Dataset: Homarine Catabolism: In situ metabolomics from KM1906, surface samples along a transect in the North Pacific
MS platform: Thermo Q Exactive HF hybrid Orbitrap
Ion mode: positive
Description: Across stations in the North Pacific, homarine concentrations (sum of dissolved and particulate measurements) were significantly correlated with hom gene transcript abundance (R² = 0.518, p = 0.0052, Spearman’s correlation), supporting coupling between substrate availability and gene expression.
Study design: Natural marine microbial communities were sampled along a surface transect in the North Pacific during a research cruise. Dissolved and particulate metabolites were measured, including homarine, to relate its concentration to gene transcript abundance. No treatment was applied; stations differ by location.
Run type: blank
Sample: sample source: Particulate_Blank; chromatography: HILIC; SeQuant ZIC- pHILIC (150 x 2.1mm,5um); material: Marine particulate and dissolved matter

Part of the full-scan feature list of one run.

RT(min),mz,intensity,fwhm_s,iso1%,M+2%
13.48,115.558,4.9e4,10,-,-
13.48,74.531,3.5e4,11,-,-
13.48,159.062,2.4e4,11,-,-
13.50,253.965,4.9e4,97,-,-
13.50,99.988,4.1e4,5,-,-
13.50,103.956,2.9e4,34,-,-
13.50,67.042,2.7e4,13,-,-
13.51,496.918,6.1e4,11,-,-
13.51,123.113,3.9e4,8,-,-
13.51,353.982,3.7e4,12,-,-
13.51,207.018,3.0e4,7,-,-
13.53,80.980,4.2e4,38,-,-
13.53,116.071,4.0e4,23,-,-
13.53,139.988,3.7e4,16,-,-
13.53,76.076,3.7e4,28,-,-
13.53,199.181,3.1e4,13,-,-
13.53,73.066,2.5e4,7,-,-
13.54,101.028,6.4e4,23,-,-
13.54,228.019,4.6e4,60,-,-
13.54,456.959,3.1e4,14,-,-
13.54,164.136,2.6e4,10,-,-
13.54,203.007,2.5e4,8,-,-
13.56,438.998,7.9e4,33,-,-
13.56,98.978,4.7e4,94,-,-
13.56,334.090,3.5e4,30,-,-
13.56,409.985,2.8e4,8,-,-
13.56,144.031,2.8e4,6,-,-
13.56,113.071,2.6e4,6,-,-
13.56,501.950,2.6e4,6,-,-
13.57,95.061,1.0e5,13,-,-
13.57,85.052,5.8e4,10,-,-
13.57,69.045,5.7e4,25,-,-
13.57,110.072,5.2e4,14,-,-
13.57,120.056,4.3e4,22,-,-
13.57,96.056,4.2e4,14,-,-
13.57,227.024,3.4e4,45,-,-
13.57,217.006,3.4e4,15,-,-
13.57,102.536,3.2e4,15,-,-
13.57,183.078,3.0e4,5,-,-
13.57,70.041,2.5e4,4,-,-
13.59,157.074,4.2e4,23,-,-
13.59,159.022,3.5e4,8,-,-
13.59,136.062,3.5e4,7,-,-
13.59,184.075,3.3e4,57,-,-
13.60,116.989,7.7e4,31,-,-
13.60,109.102,4.1e4,24,-,-
13.60,119.036,3.7e4,35,-,-
13.60,272.970,3.1e4,30,-,-
13.60,395.008,3.0e4,14,-,-
13.60,105.074,2.9e4,12,-,-
13.60,74.033,2.5e4,7,-,-
13.62,190.957,9.6e4,102,-,-
13.62,498.951,8.7e4,104,-,-
13.62,141.074,8.2e4,17,-,-
13.62,649.884,3.8e4,35,-,-
13.63,111.056,4.6e4,26,-,-
13.63,626.910,4.3e4,26,-,-
13.63,503.912,3.7e4,13,-,-
13.63,240.142,3.0e4,11,-,-
13.63,302.998,2.8e4,13,-,-
13.63,453.974,2.8e4,6,-,-
13.65,352.980,7.4e4,32,-,-
13.65,126.035,4.8e4,117,-,-
13.65,122.097,3.3e4,25,-,-
13.65,116.953,3.2e4,4,-,-
13.65,156.991,3.1e4,23,-,-
13.65,84.056,3.0e4,27,-,-
13.65,226.034,2.7e4,8,-,-
13.68,628.909,3.5e4,20,-,-
13.68,144.139,2.6e4,28,-,-
13.69,308.991,6.5e4,104,-,-
13.69,145.986,3.0e4,9,-,-
13.69,228.232,2.6e4,7,-,-
13.71,248.170,3.6e4,14,-,-
13.71,201.001,2.7e4,19,-,-
13.72,122.689,4.2e4,9,-,-
13.72,267.977,3.9e4,15,-,-
13.72,77.039,3.9e4,56,-,-
13.72,192.062,3.4e4,18,-,-
13.72,104.050,3.4e4,5,-,-
13.72,116.071,3.3e4,17,-,-
13.72,229.072,3.1e4,5,-,-
13.74,70.066,8.5e4,74,-,-
13.74,199.181,2.6e4,8,-,-
13.75,223.987,7.7e4,44,-,-
13.75,83.039,5.0e4,16,-,-
13.75,162.985,4.5e4,39,-,-
13.75,125.986,3.1e4,7,-,-
13.75,167.107,2.5e4,12,-,-
13.77,243.017,4.9e4,63,-,-
13.77,247.961,3.2e4,24,-,-
13.77,130.086,3.1e4,31,-,-
13.78,216.006,7.7e4,26,-,-
13.78,207.018,3.2e4,18,-,-
13.78,213.972,3.0e4,11,-,-
13.78,396.005,2.6e4,12,-,-
13.80,101.028,4.9e4,24,-,-
13.80,197.995,4.5e4,63,-,-
13.80,432.047,3.6e4,12,-,-
13.80,226.034,3.2e4,16,-,-
